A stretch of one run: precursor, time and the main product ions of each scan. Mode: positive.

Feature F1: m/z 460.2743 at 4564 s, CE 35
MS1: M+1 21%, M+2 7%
strong (>30%): 424.870
medium (5-30%): 207.038 251.173 294.796 424.163
weak (<5%): 147.119 262.985 353.158 382.283 382.998 423.228 442.468

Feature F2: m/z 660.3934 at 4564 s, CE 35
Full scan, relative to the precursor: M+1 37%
strong (>30%): 463.502 464.288 608.356
medium (5-30%): 445.776 446.484 572.458
weak (<5%): 396.174 399.003 428.372 455.342 512.256 513.180 542.559 625.659

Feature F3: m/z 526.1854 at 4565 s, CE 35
strong (>30%): 295.234 337.284 438.375 462.275 465.475 466.231 467.519 468.336 507.232 508.333
medium (5-30%): 195.855 209.059 212.155 294.155 296.211 319.025 353.436 381.410 395.690 433.423 439.271 477.222 480.290 481.992 484.457 488.067 494.174 496.124

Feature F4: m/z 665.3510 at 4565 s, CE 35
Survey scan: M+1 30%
strong (>30%): 453.275
weak (<5%): 454.304

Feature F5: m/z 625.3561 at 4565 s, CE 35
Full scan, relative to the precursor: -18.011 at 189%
strong (>30%): 287.075 453.275 491.185 565.481 607.413
medium (5-30%): 259.296 300.851 335.313 339.314 409.151 421.374 429.270 437.030 445.381 458.686 463.187 481.558 493.142 495.237 503.398 509.321 528.544 536.471 537.364 551.353 553.518 589.639 608.402

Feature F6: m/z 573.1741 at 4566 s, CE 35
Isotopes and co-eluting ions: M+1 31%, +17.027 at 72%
strong (>30%): 287.168 429.827 555.050 555.818
medium (5-30%): 197.024 203.028 255.167 295.201 309.271 313.136 353.198 369.084 373.153 381.284 383.038 387.272 389.333 393.186 407.330 409.188 411.139 443.251 457.407 471.481 499.072 513.985 529.388 554.243

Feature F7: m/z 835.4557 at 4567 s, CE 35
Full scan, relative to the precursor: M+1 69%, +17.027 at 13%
strong (>30%): 655.344 673.422 761.813 817.327
medium (5-30%): 271.266 358.134 367.104 451.433 507.191 527.379 533.221 571.324 576.990 601.348 607.299 609.343 627.633 637.682 645.273 647.054 697.080 715.715 737.911 775.503 777.674 781.309 799.487 803.576

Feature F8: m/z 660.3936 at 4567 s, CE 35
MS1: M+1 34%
strong (>30%): 464.369 608.298
medium (5-30%): 446.482 463.519 643.165
weak (<5%): 337.367 389.134 497.603 590.451 625.112 626.206

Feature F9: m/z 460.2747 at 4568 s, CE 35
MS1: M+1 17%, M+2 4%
strong (>30%): 425.904
medium (5-30%): 207.050 208.117 296.003 383.792 425.038 443.272
weak (<5%): 252.111 271.106 294.857 354.205 382.770 387.128

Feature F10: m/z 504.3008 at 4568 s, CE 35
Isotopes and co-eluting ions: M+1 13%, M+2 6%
strong (>30%): 250.997 468.927
medium (5-30%): 190.907 207.024 263.126 279.047 294.982 338.710 351.007 426.965 468.275
weak (<5%): 147.046 162.958 218.986 235.080 307.067 382.681 394.717 397.050 426.209 467.462

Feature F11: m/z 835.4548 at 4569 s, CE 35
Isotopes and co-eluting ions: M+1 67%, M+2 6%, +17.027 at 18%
strong (>30%): 655.422 673.251 817.219 826.436
medium (5-30%): 293.256 295.196 321.168 339.352 423.012 441.315 447.341 451.285 465.325 479.227 481.559 501.416 547.490 569.523 611.176 671.945 713.589 731.091 761.729 767.152 777.344 799.336 801.146 817.863

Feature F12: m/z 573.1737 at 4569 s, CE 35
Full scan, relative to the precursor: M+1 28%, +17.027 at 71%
strong (>30%): 286.855 339.050 383.194 390.078 409.235 425.201 429.014 430.266 484.957 499.418 554.571 555.430
medium (5-30%): 195.197 253.096 271.108 315.227 327.084 337.096 341.374 371.385 374.309 384.852 441.436 443.248 458.803 538.159 541.252 551.737

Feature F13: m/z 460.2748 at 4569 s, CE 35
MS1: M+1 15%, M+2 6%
strong (>30%): 425.932
medium (5-30%): 206.983 208.067 295.944 383.811 424.719 425.329
weak (<5%): 147.045 353.092 353.896 382.719 443.097 444.146

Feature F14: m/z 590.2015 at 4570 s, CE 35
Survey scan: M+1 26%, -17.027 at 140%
strong (>30%): 304.106 397.302 446.976 544.243 571.571 572.525
medium (5-30%): 212.975 257.818 266.979 321.216 398.439 408.061 412.439 418.356 437.489 441.339 463.447 476.659 488.285 489.471 515.272 527.822 531.257 537.340 539.680 553.445 554.629 555.481

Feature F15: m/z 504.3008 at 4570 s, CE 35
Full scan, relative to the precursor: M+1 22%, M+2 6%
strong (>30%): 251.068 468.917
medium (5-30%): 206.972 262.999 278.938 295.100 338.713 351.035 426.934 468.059
weak (<5%): 163.102 191.150 219.103 235.016 306.834 394.764 397.033

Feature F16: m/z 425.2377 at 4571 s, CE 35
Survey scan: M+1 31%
strong (>30%): 367.177 407.059
medium (5-30%): 179.071 195.137 207.043 209.031 234.951 237.138 249.085 265.052 267.196 281.336 282.271 286.904 293.176 307.258 323.376 325.132 337.303 343.289 351.358 365.275 379.373 381.005 384.304 389.319 395.454 408.416

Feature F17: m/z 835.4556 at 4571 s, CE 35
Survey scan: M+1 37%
strong (>30%): 321.146 359.282 458.124 460.268 656.497 674.290 740.535 778.169
medium (5-30%): 275.062 329.163 397.448 491.434 505.854 550.640 553.796 637.863 664.369 672.256 701.503 715.022 728.374 734.579 752.686 789.733

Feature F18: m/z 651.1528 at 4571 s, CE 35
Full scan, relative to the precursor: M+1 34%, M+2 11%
strong (>30%): 271.126 519.178
medium (5-30%): 564.973
weak (<5%): 403.278 433.128 475.224

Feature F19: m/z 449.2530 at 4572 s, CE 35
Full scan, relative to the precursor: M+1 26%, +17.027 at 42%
strong (>30%): 287.204 306.175 431.087
medium (5-30%): 147.168 154.937 159.028 171.828 234.831 267.092 283.100 284.935 301.076 314.371 321.288 325.243 361.310 364.048 375.313 387.381 391.322 397.846 405.302 406.799 407.698 410.317 413.439 415.451 416.657

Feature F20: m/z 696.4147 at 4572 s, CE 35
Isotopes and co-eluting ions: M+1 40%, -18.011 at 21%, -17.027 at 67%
strong (>30%): 660.570 678.271 679.010
medium (5-30%): 266.884 317.145 338.240 347.278 355.420 368.217 435.470 448.269 486.322 499.336 515.452 534.307 553.197 557.804 567.124 577.579 596.134 606.628 608.583 614.850 637.806 647.818 661.386 676.148 679.615

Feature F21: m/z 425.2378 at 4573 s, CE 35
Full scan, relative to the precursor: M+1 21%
strong (>30%): 351.233 367.206 379.067 406.722 407.406
medium (5-30%): 193.149 196.938 199.242 207.032 208.058 231.840 236.932 263.236 273.046 281.181 282.299 295.212 309.254 322.223 323.274 331.179 334.160 337.114 349.352 353.349 365.196 383.019 389.437

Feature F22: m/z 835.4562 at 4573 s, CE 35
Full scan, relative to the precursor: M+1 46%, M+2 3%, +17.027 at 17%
strong (>30%): 646.574 654.088 674.297 792.442 818.397
medium (5-30%): 235.154 269.083 282.201 367.918 406.392 407.073 441.224 452.075 485.816 504.221 602.526 640.819 655.482 656.441 661.447 673.198 683.461 709.405 718.297 750.224 769.637 776.086 800.772

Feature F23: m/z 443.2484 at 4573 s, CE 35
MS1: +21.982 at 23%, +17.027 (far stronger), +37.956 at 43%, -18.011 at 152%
strong (>30%): 253.050 311.300 397.172 425.202
medium (5-30%): 158.008 181.072 237.027 241.168 251.247 255.145 270.860 295.007 297.068 297.811 332.259 341.035 355.093 357.150 367.190 368.922 370.289 371.299 383.406 386.826 393.042 413.371 415.384 419.943

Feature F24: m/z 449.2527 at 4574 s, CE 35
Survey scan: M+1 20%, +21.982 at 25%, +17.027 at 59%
strong (>30%): 249.189 267.139 287.118 307.315 361.376 389.198 391.350 403.305 430.468 431.437
medium (5-30%): 174.137 180.108 201.964 264.031 268.706 285.023 305.785 319.086 336.806 356.239 367.751 378.279 386.315 404.996 413.130 429.039 433.371 435.083

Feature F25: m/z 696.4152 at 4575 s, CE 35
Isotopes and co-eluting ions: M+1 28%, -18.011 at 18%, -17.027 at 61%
strong (>30%): 339.863 355.077 516.939 534.213 660.790 661.458 677.950 678.726
medium (5-30%): 265.877 267.278 309.895 422.992 470.416 497.347 499.369 523.206 526.454 546.898 549.527 561.368 596.635 606.427 620.613 636.196 639.911 647.294 652.555 655.353

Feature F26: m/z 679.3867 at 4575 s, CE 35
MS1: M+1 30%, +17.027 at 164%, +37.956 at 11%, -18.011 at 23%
strong (>30%): 213.065 271.052 301.173 384.789 535.486 549.485 635.347 643.034 660.417 661.329
medium (5-30%): 287.115 329.364 387.419 393.013 406.343 409.003 486.496 496.700 498.491 501.157 503.063 533.244 571.307 608.294 619.583 620.419 621.115 647.241

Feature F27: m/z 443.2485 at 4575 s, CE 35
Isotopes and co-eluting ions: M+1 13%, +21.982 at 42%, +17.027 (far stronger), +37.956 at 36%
strong (>30%): 191.112 267.228 300.009 311.013 369.255 383.318 397.415 425.275 426.216 433.708
medium (5-30%): 135.111 179.125 183.039 194.842 223.034 244.930 255.230 270.251 271.130 287.251 325.237 343.122 343.858 385.290 398.140 401.218 407.467 413.151

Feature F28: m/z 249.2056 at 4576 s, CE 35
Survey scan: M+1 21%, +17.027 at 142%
strong (>30%): 114.869 173.013 231.094
medium (5-30%): 78.956 95.001 100.890 117.145 119.048 121.111 135.030 150.985 175.110 187.143 191.242 202.960 205.128 205.787 207.787 220.773 234.104
weak (<5%): 136.016 167.056 189.112 192.998 207.138 219.213 220.039 222.206

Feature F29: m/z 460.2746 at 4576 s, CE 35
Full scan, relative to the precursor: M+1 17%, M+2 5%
strong (>30%): 426.914
medium (5-30%): 208.081 209.113 297.069 384.899 426.218
weak (<5%): 146.971 207.028 253.102 296.202 353.048 355.067 424.965 444.432

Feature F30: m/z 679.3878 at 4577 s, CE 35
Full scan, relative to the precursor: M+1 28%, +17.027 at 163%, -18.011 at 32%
strong (>30%): 347.138 619.670 647.401 661.422
medium (5-30%): 271.058 285.065 330.877 337.117 353.250 385.250 409.484 413.258 463.079 499.307 503.522 531.511 532.666 547.121 559.501 580.352 605.600 611.583 617.501 621.052 621.658 622.268 625.721 633.089

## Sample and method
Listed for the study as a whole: Petroselinum crispum, blank sample
Acquired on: LTQ-FT (Thermo Fisher Scientific)
Run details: treatment: greenhouse grown; tissue: shoot; organism: Petroselinum crispum
Project: LC-MS analysis of parsley
Repository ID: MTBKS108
